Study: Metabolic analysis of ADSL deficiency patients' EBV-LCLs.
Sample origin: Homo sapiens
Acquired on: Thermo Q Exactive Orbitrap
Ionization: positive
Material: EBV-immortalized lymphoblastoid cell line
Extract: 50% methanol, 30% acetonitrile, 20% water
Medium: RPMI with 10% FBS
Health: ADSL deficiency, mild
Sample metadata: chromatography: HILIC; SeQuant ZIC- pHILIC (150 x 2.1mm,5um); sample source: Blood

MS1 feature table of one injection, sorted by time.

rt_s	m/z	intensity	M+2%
1088	508.847	7.1e5	-
1088	314.903	7.0e5	-
1088	654.829	6.5e5	-
1088	800.812	5.8e5	-
1088	486.838	5.8e5	-
1088	778.830	5.2e5	-
1088	239.089	4.5e5	-
1088	738.811	4.0e5	-
1088	884.794	3.1e5	-
1088	614.811	2.9e5	-
1088	374.857	2.0e5	-
1088	398.885	1.8e5	-
1088	720.774	1.6e5	-
1088	102.974	1.6e5	-
1088	658.774	1.6e5	-
1088	760.792	1.4e5	-
1088	252.025	1.1e5	-
1088	236.933	1.1e5	-
1088	253.962	9.9e4	-
1088	352.984	9.8e4	-
1088	572.851	8.2e4	-
1088	190.954	8.1e4	-
1088	331.209	7.8e4	-
1088	286.928	7.5e4	-
1089	694.847	8.4e5	-
1089	128.968	5.0e5	-
1089	209.973	4.5e5	-
1089	552.810	4.4e5	-
1089	530.829	4.2e5	-
1089	676.811	3.7e5	-
1089	128.995	3.5e5	-
1089	157.084	3.4e5	-
1089	128.941	3.3e5	-
1089	354.895	2.9e5	-
1089	186.957	2.6e5	-
1089	128.963	2.4e5	-
1089	420.867	2.4e5	-
1089	698.793	2.3e5	-
1089	226.904	2.3e5	-
1089	168.939	2.2e5	-
